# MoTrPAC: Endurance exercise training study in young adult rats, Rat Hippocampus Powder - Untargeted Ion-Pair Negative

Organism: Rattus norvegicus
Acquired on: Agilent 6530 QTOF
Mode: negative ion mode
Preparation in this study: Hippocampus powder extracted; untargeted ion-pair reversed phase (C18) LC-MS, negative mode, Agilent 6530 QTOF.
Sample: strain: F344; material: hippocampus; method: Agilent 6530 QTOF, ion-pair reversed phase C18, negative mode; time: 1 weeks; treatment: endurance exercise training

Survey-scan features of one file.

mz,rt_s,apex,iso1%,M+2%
598.958,159,1.7e3,-,-
816.928,159,1.2e3,-,-
632.956,159,1.1e3,-,-
693.920,159,1.1e3,-,-
1037.931,160,4.3e3,-,-
556.971,160,3.5e3,36,-
217.003,160,2.5e3,-,-
574.950,160,2.1e3,-,-
580.984,160,1.3e3,-,-
680.958,160,1.1e3,-,-
482.983,160,1.1e3,-,-
498.982,161,1.7e3,-,-
658.945,161,1.1e3,-,-
662.986,161,1.1e3,-,-
644.991,162,1.2e3,-,-
572.947,162,1.2e3,-,-
514.956,162,1.1e3,-,-
516.954,163,1.4e3,-,-
474.967,164,2.2e3,-,-
532.923,164,1.2e3,-,-
574.945,165,1.4e3,-,-
982.994,165,1.3e3,-,-
650.927,168,1.2e3,-,-
422.997,169,1.1e3,-,-
129.060,179,1.2e3,-,-
374.993,191,1.2e3,-,-
456.995,193,1.2e3,-,-
516.955,194,1.7e3,-,-
117.928,194,1.4e3,-,-
1038.934,195,1.7e3,-,-
217.854,195,1.2e3,-,-
574.953,196,1.3e3,-,-
529.924,197,1.3e3,-,-
618.928,199,1.2e3,-,-
510.937,199,1.1e3,-,-
598.957,200,1.6e3,42,-
592.935,202,1.1e3,-,-
159.940,208,1.1e3,-,-
572.935,210,1.1e3,-,-
217.003,212,2.0e3,-,-
102.976,212,1.4e3,-,-
134.894,213,1.2e3,-,-
522.064,215,1.2e3,-,-
500.080,217,1.2e3,-,-
184.972,219,4.3e3,-,-
535.155,219,1.8e3,-,-
246.973,220,3.7e3,-,-
98.025,221,1.5e3,-,-
185.972,222,1.7e3,-,-
165.961,223,1.4e3,-,-
1067.049,223,1.3e3,-,-
315.081,224,4.9e3,-,-
227.961,224,4.3e3,-,-
181.976,224,1.9e3,-,-
228.961,224,1.1e3,-,-
100.933,225,3.9e3,-,-
478.099,225,1.5e3,-,-
293.100,225,1.3e3,-,-
346.012,226,1.8e3,-,-
351.015,226,1.4e3,-,-
267.073,227,2.4e3,-,-
436.108,227,2.0e3,23,-
133.924,228,1.3e3,-,-
617.099,228,1.3e3,-,-
247.973,228,1.2e3,-,-
349.019,229,2.7e3,-,-
243.977,229,1.5e3,-,-
678.064,229,1.3e3,-,-
216.962,230,2.4e3,-,-
353.028,237,2.2e3,-,-
720.020,237,1.1e3,-,-
522.063,238,1.4e3,-,-
516.047,238,1.4e3,-,-
537.028,238,1.3e3,-,-
337.063,239,2.1e3,-,-
700.046,239,1.9e3,53,-
500.080,239,1.3e3,-,-
515.045,240,2.0e3,-,-
722.030,240,1.2e3,-,-
721.024,240,1.1e3,-,-
538.030,241,1.4e3,-,-
718.018,241,1.2e3,-,-
906.027,241,1.2e3,-,-
707.063,241,1.1e3,-,-
429.137,243,2.2e3,27,-
234.975,246,1.2e3,-,-
102.976,247,2.0e3,-,-
1079.941,247,1.3e3,50,-
1038.934,247,1.3e3,-,-
158.939,248,4.9e3,-,-
117.930,248,1.5e3,-,-
118.925,248,1.4e3,-,-
199.851,248,1.4e3,-,-
282.083,248,1.3e3,-,-
130.945,248,1.2e3,-,-
216.854,249,1.9e3,-,-
429.950,249,1.1e3,-,-
217.004,250,1.3e3,-,-
309.031,252,1.1e3,-,-
698.213,255,1.8e3,-,-
